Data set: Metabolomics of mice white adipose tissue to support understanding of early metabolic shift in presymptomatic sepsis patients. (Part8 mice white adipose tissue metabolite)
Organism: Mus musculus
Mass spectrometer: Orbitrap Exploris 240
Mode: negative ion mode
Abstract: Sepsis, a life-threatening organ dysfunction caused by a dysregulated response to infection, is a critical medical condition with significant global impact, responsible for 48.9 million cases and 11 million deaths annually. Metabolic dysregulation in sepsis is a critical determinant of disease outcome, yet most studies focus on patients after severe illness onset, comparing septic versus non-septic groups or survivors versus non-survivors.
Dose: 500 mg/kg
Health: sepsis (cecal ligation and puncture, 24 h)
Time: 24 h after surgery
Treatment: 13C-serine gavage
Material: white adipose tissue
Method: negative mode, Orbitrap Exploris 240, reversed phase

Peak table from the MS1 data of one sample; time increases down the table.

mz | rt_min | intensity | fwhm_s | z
387.055 | 6.33 | 9.1e4 | 3 | -
442.066 | 6.33 | 9.0e4 | 3 | -
475.011 | 6.33 | 8.4e4 | 3 | -
397.068 | 6.33 | 8.3e4 | 3 | -
321.049 | 6.33 | 7.4e4 | 3 | -
230.153 | 6.33 | 7.3e4 | 3 | -
365.131 | 6.33 | 7.1e4 | 3 | -
265.133 | 6.33 | 6.7e4 | 3 | -
362.054 | 6.33 | 5.9e4 | 3 | -
394.162 | 6.33 | 4.8e4 | 3 | -
314.209 | 6.34 | 1.7e5 | 2 | -
458.299 | 6.34 | 7.0e4 | 3 | -
438.073 | 6.34 | 6.6e4 | 3 | -
492.197 | 6.34 | 6.3e4 | 3 | -
407.144 | 6.34 | 5.6e4 | 3 | -
290.115 | 6.35 | 1.3e5 | 3 | -
248.096 | 6.35 | 1.1e5 | 3 | -
852.448 | 6.35 | 8.2e4 | 3 | 2
652.840 | 6.35 | 6.8e4 | 2 | 2
572.342 | 6.35 | 5.1e4 | 2 | -
419.194 | 6.35 | 4.6e4 | 3 | -
121.029 | 6.36 | 2.7e5 | 4 | -
505.192 | 6.36 | 1.7e5 | 3 | 1
724.880 | 6.36 | 1.4e5 | 3 | 2
427.176 | 6.36 | 9.7e4 | 4 | -
571.799 | 6.36 | 8.4e4 | 3 | -
454.195 | 6.36 | 6.7e4 | 3 | -
380.183 | 6.36 | 6.3e4 | 3 | -
387.189 | 6.38 | 5.2e4 | 3 | -
327.135 | 6.39 | 2.3e5 | 3 | -
408.063 | 6.39 | 1.3e5 | 3 | -
331.141 | 6.39 | 1.1e5 | 3 | -
398.034 | 6.39 | 1.0e5 | 3 | -
498.341 | 6.39 | 6.0e4 | 3 | -
485.223 | 6.39 | 5.6e4 | 3 | -
364.188 | 6.40 | 2.1e5 | 3 | -
863.427 | 6.40 | 1.5e5 | 3 | -
739.388 | 6.40 | 1.5e5 | 3 | 2
401.204 | 6.40 | 1.5e5 | 5 | 1
948.955 | 6.40 | 1.4e5 | 3 | 2
344.219 | 6.40 | 1.2e5 | 2 | -
346.181 | 6.40 | 8.7e4 | 3 | -
515.197 | 6.40 | 7.5e4 | 3 | -
394.199 | 6.40 | 5.9e4 | 3 | -
431.215 | 6.41 | 6.9e4 | 3 | -
368.008 | 6.42 | 2.3e5 | 3 | -
375.021 | 6.42 | 1.7e5 | 3 | -
377.019 | 6.42 | 1.2e5 | 3 | -
401.988 | 6.42 | 1.2e5 | 3 | -
274.120 | 6.42 | 8.8e4 | 3 | -
619.274 | 6.42 | 8.2e4 | 3 | 1
203.082 | 6.42 | 6.5e4 | 4 | -
372.214 | 6.42 | 6.1e4 | 3 | -
389.106 | 6.42 | 5.6e4 | 3 | -
389.016 | 6.42 | 5.5e4 | 3 | -
317.092 | 6.42 | 5.4e4 | 3 | -
539.258 | 6.43 | 3.2e5 | 3 | -
304.130 | 6.43 | 1.7e5 | 3 | -
330.034 | 6.43 | 1.6e5 | 3 | -
647.327 | 6.43 | 1.1e5 | 3 | 2
300.193 | 6.43 | 9.7e4 | 5 | -
303.119 | 6.43 | 6.8e4 | 3 | -
473.119 | 6.43 | 6.0e4 | 3 | -
338.102 | 6.43 | 5.1e4 | 3 | -
102.949 | 6.44 | 3.2e5 | 60 | -
919.478 | 6.44 | 3.1e5 | 3 | 2
836.453 | 6.44 | 1.5e5 | 3 | 2
595.819 | 6.44 | 1.2e5 | 2 | 2
456.181 | 6.44 | 1.1e5 | 4 | -
689.411 | 6.44 | 1.0e5 | 3 | -
438.073 | 6.45 | 3.2e5 | 3 | -
178.051 | 6.45 | 3.0e5 | 3 | -
407.144 | 6.45 | 2.8e5 | 3 | -
542.331 | 6.45 | 2.4e5 | 3 | -
428.044 | 6.45 | 1.6e5 | 3 | -
383.047 | 6.45 | 1.6e5 | 2 | -
393.076 | 6.45 | 1.4e5 | 3 | -
361.138 | 6.45 | 9.7e4 | 2 | -
405.214 | 6.45 | 8.1e4 | 5 | -
418.016 | 6.45 | 6.7e4 | 2 | -
434.079 | 6.45 | 6.1e4 | 2 | -
346.198 | 6.45 | 5.6e4 | 3 | -
528.230 | 6.45 | 5.2e4 | 3 | -
314.209 | 6.46 | 3.0e5 | 3 | 1
377.042 | 6.46 | 1.9e5 | 3 | -
367.013 | 6.46 | 1.3e5 | 5 | -
332.125 | 6.46 | 1.1e5 | 5 | -
268.096 | 6.46 | 9.8e4 | 3 | -
331.036 | 6.46 | 8.9e4 | 3 | -
428.202 | 6.46 | 7.9e4 | 3 | -
948.017 | 6.46 | 7.5e4 | 3 | -
392.183 | 6.46 | 5.5e4 | 3 | -
172.098 | 6.46 | 4.5e4 | 3 | -
330.204 | 6.47 | 2.6e5 | 3 | -
419.241 | 6.47 | 1.4e5 | 3 | -
389.223 | 6.47 | 1.0e5 | 3 | -
444.196 | 6.47 | 9.0e4 | 5 | -
714.369 | 6.47 | 5.0e4 | 3 | -
357.214 | 6.49 | 2.1e5 | 3 | -
378.065 | 6.49 | 2.0e5 | 3 | -
